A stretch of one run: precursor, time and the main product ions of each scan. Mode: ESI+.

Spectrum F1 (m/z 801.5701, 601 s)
TOP [> 60 %]	798.886, 798.553, 798.217
HIGH [25–60 %]	783.874, 783.539, 554.370, 525.356, 467.308, 447.290, 438.293, 380.245, 233.177, 186.128, 175.136, 117.095, 99.083
MID [5–25 %]	496.329, 157.126

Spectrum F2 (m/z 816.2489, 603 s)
TOP [> 60 %]	814.540, 117.094
HIGH [25–60 %]	175.138, 157.127, 87.048
MID [5–25 %]	737.500, 723.488, 563.379, 525.854, 518.347, 505.340, 489.823, 460.303, 433.282, 389.255, 313.203, 233.180, 115.079

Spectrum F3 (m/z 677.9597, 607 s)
TOP [> 60 %]	677.961
HIGH [25–60 %]	583.389, 438.292
MID [5–25 %]	675.953, 675.453, 641.434, 583.904, 555.374, 554.373, 525.346, 496.327, 490.318, 467.314, 409.267, 389.249, 380.246, 175.135, 117.096

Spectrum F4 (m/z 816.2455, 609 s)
TOP [> 60 %]	814.544, 117.095
HIGH [25–60 %]	795.544, 781.539, 737.503, 679.466, 621.415, 554.871, 525.353, 518.851, 518.345, 496.334, 489.328, 409.270, 233.179, 175.137, 157.125, 99.085

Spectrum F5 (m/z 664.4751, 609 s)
TOP [> 60 %]	662.707, 662.453
HIGH [25–60 %]	662.952, 662.781, 226.955
MID [5–25 %]	554.369, 497.326, 496.333, 467.318, 460.301, 447.299, 439.287, 438.286, 431.278, 409.267, 351.227, 175.138, 117.094

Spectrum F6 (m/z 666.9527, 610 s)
TOP [> 60 %]	666.957
HIGH [25–60 %]	663.464
MID [5–25 %]	612.906, 584.388, 563.374, 554.377, 526.342, 497.322, 496.834, 468.305, 467.306, 439.279, 438.287, 395.758, 226.954, 175.137, 117.096, 87.049

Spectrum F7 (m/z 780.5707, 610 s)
TOP [> 60 %]	554.379, 496.329, 467.310, 447.291, 409.271, 175.136, 117.095
HIGH [25–60 %]	737.499, 621.425, 583.893, 525.352, 505.336, 467.809, 438.287, 389.252, 380.248, 233.178, 186.127

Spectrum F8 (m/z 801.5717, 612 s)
TOP [> 60 %]	795.543, 737.502, 679.464, 554.877, 505.335, 496.330, 467.309, 447.294, 438.291, 233.178, 175.136, 117.095
HIGH [25–60 %]	621.415, 563.380, 525.349, 438.797, 389.252, 186.126

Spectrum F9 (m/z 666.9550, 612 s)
TOP [> 60 %]	666.953
MID [5–25 %]	663.451, 642.939, 605.407, 526.342, 518.351, 496.835, 467.314, 439.788, 439.283, 438.285, 410.255, 409.270, 380.254, 226.956, 175.135, 117.095, 87.048

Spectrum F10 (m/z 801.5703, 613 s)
TOP [> 60 %]	679.460, 505.335, 496.332, 467.309, 447.296, 438.292, 186.127, 175.137, 117.094
HIGH [25–60 %]	795.543, 737.503, 525.353, 496.835, 438.792, 409.268, 389.256, 380.251, 157.126

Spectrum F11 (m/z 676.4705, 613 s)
TOP [> 60 %]	525.352, 438.289, 409.271
HIGH [25–60 %]	676.469, 673.715, 673.460, 621.426, 612.422, 548.359, 496.833, 496.338, 467.312, 438.786, 431.286, 389.251, 175.139, 117.096, 81.036

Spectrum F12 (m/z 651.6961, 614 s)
TOP [> 60 %]	651.697, 648.778, 648.446
HIGH [25–60 %]	649.115, 648.114
MID [5–25 %]	649.434, 641.445, 621.425, 525.351, 505.335, 467.817, 467.313, 447.297, 438.284, 409.270, 389.254, 380.244, 117.095

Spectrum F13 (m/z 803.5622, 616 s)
TOP [> 60 %]	803.560
HIGH [25–60 %]	467.312
MID [5–25 %]	795.546, 737.502, 679.465, 554.376, 525.356, 505.338, 496.332, 467.814, 447.295, 438.795, 438.291, 409.271, 389.255, 380.250, 175.137, 117.094

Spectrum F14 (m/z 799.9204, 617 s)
TOP [> 60 %]	795.549, 737.506, 621.422, 525.354, 496.332, 467.311, 447.294, 438.290, 409.272, 389.252, 380.248
HIGH [25–60 %]	679.466, 554.373, 505.333, 496.832, 467.814, 175.137, 117.095

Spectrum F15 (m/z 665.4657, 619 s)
TOP [> 60 %]	662.953, 662.703, 662.452, 226.955
HIGH [25–60 %]	663.455, 663.199, 662.778, 621.421, 554.378, 525.357, 468.306, 467.307, 447.293, 175.136, 117.092, 87.048
MID [5–25 %]	663.129, 505.326

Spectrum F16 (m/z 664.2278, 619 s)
TOP [> 60 %]	662.707, 662.448
HIGH [25–60 %]	554.872, 468.310, 447.293, 226.955
MID [5–25 %]	612.424, 554.377, 526.345, 525.849, 525.352, 496.827, 496.327, 460.804, 439.275, 438.301, 409.269, 117.096

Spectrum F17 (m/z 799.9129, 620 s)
TOP [> 60 %]	554.377, 525.357, 496.333, 467.309, 438.290, 409.271, 175.136, 117.095
HIGH [25–60 %]	795.549, 737.504, 679.461, 621.420, 505.337, 496.833, 447.296, 438.795, 389.253, 186.127

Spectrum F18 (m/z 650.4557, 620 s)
TOP [> 60 %]	648.439, 648.104, 647.428
HIGH [25–60 %]	648.779, 647.758
MID [5–25 %]	554.375, 525.855, 525.353, 505.329, 496.831, 467.815, 467.311, 438.291, 429.285, 409.268, 331.206, 330.889, 117.094

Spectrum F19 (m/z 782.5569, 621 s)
TOP [> 60 %]	621.420, 612.418, 563.386, 554.375, 505.334, 496.331, 467.813, 438.289, 409.270, 389.252, 380.248, 175.136, 157.125, 117.094, 99.085, 87.048
HIGH [25–60 %]	737.500, 467.312

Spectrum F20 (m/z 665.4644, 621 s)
TOP [> 60 %]	663.455, 662.958, 662.708, 662.456
HIGH [25–60 %]	663.209, 621.421, 583.395, 554.376, 525.855, 496.835, 496.334, 438.292, 380.250, 233.175, 226.956, 175.136, 117.097, 87.049

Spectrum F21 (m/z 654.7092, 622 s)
TOP [> 60 %]	651.947, 651.699
HIGH [25–60 %]	652.201, 651.448
MID [5–25 %]	652.692, 652.451, 652.096, 621.407, 583.390, 563.382, 562.374, 525.350, 504.827, 460.300, 226.954, 216.928, 175.139, 115.081

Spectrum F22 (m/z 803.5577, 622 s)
TOP [> 60 %]	803.561
MID [5–25 %]	795.542, 737.502, 679.462, 621.419, 525.853, 525.353, 505.336, 496.834, 496.334, 467.814, 467.310, 447.293, 438.293, 409.270, 389.252, 175.136, 117.095

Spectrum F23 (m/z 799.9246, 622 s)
TOP [> 60 %]	525.356, 496.332, 467.312, 447.297, 438.290, 409.270, 117.095
HIGH [25–60 %]	795.550, 737.506, 679.466, 583.397, 563.374, 505.335, 467.813, 389.254, 380.250, 186.128, 175.137

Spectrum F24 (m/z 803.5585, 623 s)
TOP [> 60 %]	803.560
HIGH [25–60 %]	438.290
MID [5–25 %]	795.544, 737.503, 679.463, 583.394, 554.379, 525.354, 496.332, 467.813, 467.311, 447.294, 438.792, 409.270, 389.252, 380.251, 186.128, 117.094

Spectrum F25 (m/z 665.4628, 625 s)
TOP [> 60 %]	662.706, 226.953, 117.095
HIGH [25–60 %]	663.446, 663.204, 662.957, 662.449, 554.869, 526.352, 505.334, 496.831, 496.339, 467.313, 380.253, 233.180, 175.136, 158.966, 87.049

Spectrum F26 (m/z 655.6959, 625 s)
TOP [> 60 %]	655.697
MID [5–25 %]	652.695, 652.443, 652.197, 651.946, 621.424, 583.394, 533.343, 521.324, 475.301, 467.315, 453.290, 447.293, 446.285, 438.788, 417.269, 175.136, 117.094

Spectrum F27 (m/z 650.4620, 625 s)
TOP [> 60 %]	648.443, 648.103, 647.760, 647.431
HIGH [25–60 %]	648.778, 525.355, 496.330, 409.268
MID [5–25 %]	612.424, 583.393, 554.373, 467.308, 438.290, 409.771, 389.255, 380.250, 351.231, 117.094

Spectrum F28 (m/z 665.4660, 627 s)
TOP [> 60 %]	662.958, 662.707, 662.454, 226.955, 117.096
HIGH [25–60 %]	663.456, 663.204, 583.392, 554.380, 496.336, 475.297, 447.300, 438.290, 233.181, 186.129, 175.137, 158.968, 157.108

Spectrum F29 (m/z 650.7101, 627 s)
TOP [> 60 %]	648.444, 647.761, 647.430
HIGH [25–60 %]	648.776, 648.110, 583.396, 525.353, 496.337, 438.291
MID [5–25 %]	649.113, 563.377, 554.378, 467.310, 447.294, 409.271, 380.253, 233.178, 175.134

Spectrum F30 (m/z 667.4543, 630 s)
TOP [> 60 %]	667.458
HIGH [25–60 %]	226.955
MID [5–25 %]	642.431, 621.423, 584.388, 555.354, 554.875, 525.354, 505.342, 496.336, 438.287, 389.256, 313.200, 175.134, 158.968, 117.094, 90.982, 87.049

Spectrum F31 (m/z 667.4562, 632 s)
TOP [> 60 %]	667.455
HIGH [25–60 %]	226.957
MID [5–25 %]	621.416, 533.344, 525.849, 467.817, 467.313, 447.299, 438.794, 438.292, 409.268, 380.246, 186.130, 175.139, 158.965, 157.126, 117.094, 87.047

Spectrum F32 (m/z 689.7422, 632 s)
TOP [> 60 %]	688.220, 687.971
HIGH [25–60 %]	687.135, 496.333, 117.095
MID [5–25 %]	687.473, 686.806, 679.466, 612.417, 583.392, 547.368, 525.351, 467.311, 438.289, 409.272, 380.250, 226.955, 99.085

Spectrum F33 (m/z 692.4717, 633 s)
TOP [> 60 %]	692.472
MID [5–25 %]	690.447, 689.443, 584.388, 583.897, 583.406, 554.366, 525.350, 496.335, 475.310, 467.810, 467.315, 447.296, 438.298, 409.269, 226.955, 175.136, 117.095

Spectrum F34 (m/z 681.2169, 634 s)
TOP [> 60 %]	681.214
HIGH [25–60 %]	678.418
MID [5–25 %]	679.463, 679.421, 678.468, 677.958, 677.715, 621.419, 583.390, 554.370, 467.311, 447.298, 438.292, 389.251, 216.926, 215.149, 175.136, 117.094

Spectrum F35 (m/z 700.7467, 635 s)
TOP [> 60 %]	699.227, 698.961, 698.449, 226.955
HIGH [25–60 %]	467.314, 175.135, 117.094
MID [5–25 %]	681.213, 554.873, 554.373, 496.837, 467.807, 380.248, 313.196, 233.178, 158.969, 157.110, 115.079

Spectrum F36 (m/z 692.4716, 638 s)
TOP [> 60 %]	692.474
HIGH [25–60 %]	467.312, 226.954, 117.096
MID [5–25 %]	689.231, 688.973, 664.442, 621.424, 612.420, 583.397, 554.373, 525.351, 467.812, 447.292, 438.289, 409.273, 216.928, 175.139

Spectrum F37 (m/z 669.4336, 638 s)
TOP [> 60 %]	667.789, 667.454, 667.111, 666.776
HIGH [25–60 %]	669.431, 666.954, 666.708, 666.457, 226.954
MID [5–25 %]	667.206, 607.412, 554.380, 525.358, 467.298, 409.268, 380.246, 158.969, 87.049

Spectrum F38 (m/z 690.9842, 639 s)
TOP [> 60 %]	688.472, 688.224
HIGH [25–60 %]	689.448, 688.974, 688.723, 687.969, 687.806, 687.475, 496.332, 447.296, 438.292, 409.272, 175.137, 117.095
MID [5–25 %]	583.393, 554.372, 467.313, 216.925

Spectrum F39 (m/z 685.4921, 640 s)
TOP [> 60 %]	681.968, 175.136, 117.095
HIGH [25–60 %]	682.453, 554.365, 525.359, 505.332, 467.309, 447.296, 438.288, 424.273, 409.267, 351.228, 313.201, 233.182, 226.955, 157.108, 87.049

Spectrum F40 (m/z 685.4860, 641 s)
TOP [> 60 %]	681.965, 467.313, 389.251, 233.178, 117.094
HIGH [25–60 %]	683.442, 621.422, 612.421, 505.335, 496.334, 447.297, 429.291, 380.245, 216.925, 215.150, 186.127, 175.138, 87.048

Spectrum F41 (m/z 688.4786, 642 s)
TOP [> 60 %]	686.802
HIGH [25–60 %]	688.473, 686.459, 686.125
MID [5–25 %]	670.462, 621.419, 583.399, 554.372, 496.328, 467.309, 447.295, 438.296, 389.252, 380.246, 233.178, 226.955, 175.137, 117.095

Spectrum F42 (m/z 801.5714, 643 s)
TOP [> 60 %]	525.355, 496.332, 467.312, 409.269, 117.095
HIGH [25–60 %]	796.551, 795.540, 737.503, 679.464, 621.419, 505.336, 467.814, 447.295, 438.794, 438.291, 233.178, 186.129, 175.136

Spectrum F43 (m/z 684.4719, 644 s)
TOP [> 60 %]	681.467, 681.212, 680.963
HIGH [25–60 %]	681.716
MID [5–25 %]	682.464, 682.221, 681.967, 563.380, 540.354, 447.290, 438.293, 409.271, 389.254, 233.176, 216.925, 175.134, 117.094, 87.049

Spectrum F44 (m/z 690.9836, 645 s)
TOP [> 60 %]	688.472, 688.218, 687.972, 687.474
HIGH [25–60 %]	689.443, 688.970, 688.728, 687.805, 554.369, 496.334, 226.956, 117.096
MID [5–25 %]	688.140, 670.455, 467.310, 438.293, 409.267, 108.088

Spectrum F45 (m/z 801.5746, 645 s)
TOP [> 60 %]	795.545, 737.499, 679.454, 621.423, 554.376, 525.352, 496.330, 467.312, 447.296, 409.269, 380.250, 175.137, 117.096
HIGH [25–60 %]	563.382, 525.855, 409.772, 389.254, 233.178

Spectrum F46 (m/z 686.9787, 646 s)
TOP [> 60 %]	496.324, 467.312, 438.289, 371.246, 233.179, 186.127, 175.135, 117.094, 87.048
HIGH [25–60 %]	679.461, 554.374, 525.353, 461.287, 389.258, 380.246, 313.206, 157.126, 81.037

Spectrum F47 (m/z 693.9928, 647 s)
TOP [> 60 %]	692.471, 692.222
HIGH [25–60 %]	691.972, 226.954
MID [5–25 %]	691.465, 679.465, 641.428, 583.398, 554.374, 525.354, 496.836, 496.331, 447.303, 438.290, 409.270, 380.253, 216.927, 175.136

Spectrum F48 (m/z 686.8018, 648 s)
TOP [> 60 %]	686.799
MID [5–25 %]	679.472, 554.381, 505.342, 496.332, 467.311, 447.296, 438.291, 431.284, 409.268, 389.252, 380.248, 233.176, 203.132, 175.135, 117.096, 108.090, 87.048

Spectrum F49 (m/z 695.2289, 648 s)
TOP [> 60 %]	692.723, 692.474, 692.218, 691.969
HIGH [25–60 %]	695.232
MID [5–25 %]	693.219, 692.972, 681.218, 641.450, 563.385, 554.377, 525.356, 496.334, 467.315, 409.268, 233.178, 226.954, 87.048

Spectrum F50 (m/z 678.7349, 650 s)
TOP [> 60 %]	677.216, 676.967
HIGH [25–60 %]	675.446, 584.385, 525.353, 496.335, 447.297, 438.294, 409.265, 175.136, 117.094, 87.048
MID [5–25 %]	675.957, 583.399, 554.375, 467.311, 410.260, 115.080

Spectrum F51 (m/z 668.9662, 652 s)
TOP [> 60 %]	667.450, 666.705, 226.954
HIGH [25–60 %]	667.104, 666.773, 666.448, 666.203, 665.953
MID [5–25 %]	667.208, 666.970, 554.372, 525.359, 496.333, 467.309, 175.136, 158.967, 99.085, 87.046

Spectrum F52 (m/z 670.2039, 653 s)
TOP [> 60 %]	670.206, 667.790, 667.453
HIGH [25–60 %]	668.122, 667.104, 666.768, 666.715
MID [5–25 %]	668.460, 666.455, 583.393, 525.859, 525.358, 496.335, 438.284, 226.953, 158.967, 117.094, 87.047

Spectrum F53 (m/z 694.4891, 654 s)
TOP [> 60 %]	692.468, 692.218, 691.968
HIGH [25–60 %]	692.723, 226.956
MID [5–25 %]	692.973, 691.461, 679.454, 554.371, 525.356, 496.332, 467.311, 438.795, 438.288, 409.266, 380.251, 216.926, 157.107

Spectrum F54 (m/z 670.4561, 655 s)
TOP [> 60 %]	670.454
HIGH [25–60 %]	668.129, 667.791, 667.445, 667.110
MID [5–25 %]	668.467, 563.375, 525.351, 505.338, 496.832, 467.307, 438.289, 409.276, 380.251, 175.135, 158.968, 117.095, 87.048

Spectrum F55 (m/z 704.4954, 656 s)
TOP [> 60 %]	226.955
HIGH [25–60 %]	702.987, 233.179, 158.969, 117.097
MID [5–25 %]	679.462, 583.394, 563.378, 467.310, 447.294, 438.290, 380.246, 371.242, 362.928, 186.131, 157.124, 145.089, 87.049

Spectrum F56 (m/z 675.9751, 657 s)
TOP [> 60 %]	547.366, 526.339, 525.353, 496.337, 467.314
HIGH [25–60 %]	584.390, 555.875, 525.849, 518.349, 497.318, 489.328, 447.301, 438.288, 431.290, 409.270, 175.140, 157.128, 117.096

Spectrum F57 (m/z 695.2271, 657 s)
TOP [> 60 %]	692.474, 692.222
HIGH [25–60 %]	695.230, 692.978, 692.723, 691.973, 226.956
MID [5–25 %]	612.408, 554.370, 496.336, 467.815, 467.313, 409.777, 409.276, 389.254, 216.924, 158.969, 117.096

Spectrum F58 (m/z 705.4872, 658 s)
TOP [> 60 %]	226.955
HIGH [25–60 %]	703.480, 703.234, 702.981
MID [5–25 %]	702.750, 583.895, 525.359, 467.316, 447.302, 417.257, 409.270, 362.930, 233.179, 203.134, 175.138, 158.968, 117.095, 87.048

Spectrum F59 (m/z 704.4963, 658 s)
TOP [> 60 %]	226.956
HIGH [25–60 %]	702.978, 87.049
MID [5–25 %]	702.737, 702.485, 679.470, 670.462, 612.916, 583.398, 563.380, 554.381, 467.317, 438.292, 389.256, 216.926, 175.136, 158.968, 117.096

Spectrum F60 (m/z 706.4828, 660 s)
TOP [> 60 %]	706.481
HIGH [25–60 %]	226.955
MID [5–25 %]	704.974, 704.470, 703.722, 703.469, 703.232, 702.981, 692.218, 679.463, 525.356, 496.337, 438.289, 186.127, 175.139, 158.967, 117.096, 87.049

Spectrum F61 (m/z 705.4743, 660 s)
TOP [> 60 %]	705.470, 226.954
HIGH [25–60 %]	703.478, 703.226, 702.979, 117.093, 87.048
MID [5–25 %]	703.738, 702.739, 702.471, 612.418, 496.327, 438.284, 233.180, 203.133, 175.135, 158.969, 81.036

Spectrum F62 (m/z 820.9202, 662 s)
TOP [> 60 %]	795.543, 554.370, 525.350, 496.330, 467.313, 233.179, 117.094
HIGH [25–60 %]	737.506, 679.459, 583.391, 554.874, 467.813, 447.294, 438.284, 409.272, 186.128, 175.137, 157.126

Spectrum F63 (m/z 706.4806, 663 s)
TOP [> 60 %]	706.483
HIGH [25–60 %]	226.955
MID [5–25 %]	704.478, 703.729, 703.472, 703.231, 702.984, 583.388, 525.354, 467.313, 429.290, 409.270, 389.261, 158.967, 117.095, 99.084, 87.048, 81.036

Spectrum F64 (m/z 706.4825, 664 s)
TOP [> 60 %]	706.483
HIGH [25–60 %]	226.955
MID [5–25 %]	704.969, 704.472, 703.485, 703.234, 702.985, 679.459, 621.423, 612.420, 583.402, 554.383, 431.285, 233.177, 175.136, 117.095, 87.049, 81.036

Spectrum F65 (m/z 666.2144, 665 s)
TOP [> 60 %]	666.210
HIGH [25–60 %]	467.316, 438.294, 226.956
MID [5–25 %]	641.427, 612.417, 583.892, 583.392, 563.383, 554.373, 525.356, 496.833, 496.324, 409.269, 380.249, 158.969, 117.096, 87.048

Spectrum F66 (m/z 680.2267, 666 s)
TOP [> 60 %]	677.719, 677.466, 677.408, 677.217, 676.966
HIGH [25–60 %]	678.416, 677.972
MID [5–25 %]	525.352, 496.332, 467.315, 438.289, 410.262, 409.268, 402.821, 226.954, 117.093, 115.077, 87.049

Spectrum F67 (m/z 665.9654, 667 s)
TOP [> 60 %]	665.959
HIGH [25–60 %]	554.375, 467.312, 447.295, 409.269, 226.957
MID [5–25 %]	612.419, 583.898, 583.402, 554.882, 525.358, 496.335, 467.815, 438.792, 438.293, 389.255, 313.201, 158.968

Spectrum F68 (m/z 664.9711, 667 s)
TOP [> 60 %]	226.956
HIGH [25–60 %]	621.420, 612.425, 583.398, 554.877, 554.387, 525.853, 525.353, 505.343, 496.829, 496.335, 467.312, 438.292, 409.269, 371.241, 158.966, 117.095, 87.050

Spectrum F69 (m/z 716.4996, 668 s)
TOP [> 60 %]	714.241, 713.990, 713.742, 713.483
MID [5–25 %]	714.739, 714.496, 713.682, 621.407, 467.315, 226.954, 186.126, 175.137, 117.095, 115.082, 108.089, 99.083, 87.049, 81.038

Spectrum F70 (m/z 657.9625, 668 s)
TOP [> 60 %]	655.945, 496.331, 467.308, 438.283, 216.926, 158.968, 108.091
HIGH [25–60 %]	655.705, 654.954, 612.915, 583.381, 554.871, 482.828, 409.269, 380.249, 226.958, 117.095, 115.082

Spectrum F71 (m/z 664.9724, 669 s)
TOP [> 60 %]	496.336, 226.957, 158.967
HIGH [25–60 %]	583.902, 583.397, 554.870, 554.377, 545.370, 525.856, 525.347, 496.835, 467.314, 438.794, 438.289, 409.269, 389.257, 380.249, 175.135

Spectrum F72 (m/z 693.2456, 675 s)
TOP [> 60 %]	691.459, 583.399, 467.315, 438.294, 389.252, 380.250, 226.955, 175.137, 87.049
HIGH [25–60 %]	679.460, 613.410, 612.912, 583.893, 554.366, 496.332, 409.271, 216.926, 158.970

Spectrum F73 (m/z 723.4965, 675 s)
TOP [> 60 %]	117.093, 87.048
HIGH [25–60 %]	721.487, 721.243, 720.992, 720.746, 706.738, 706.480, 679.468, 612.416, 554.374, 438.283, 409.271, 389.252, 233.176, 226.955, 203.131, 175.136

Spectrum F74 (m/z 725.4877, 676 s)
TOP [> 60 %]	725.486
HIGH [25–60 %]	87.049
MID [5–25 %]	707.230, 706.983, 706.729, 699.477, 612.923, 612.412, 554.372, 525.360, 467.311, 438.800, 229.142, 226.955, 203.132, 175.137, 157.126, 117.094

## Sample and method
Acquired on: impact
Method: LC-MS C18 positive ESI, maXis Impact
Run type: blank
Tags: Chagas, fecal, Trypanosoma cruzi
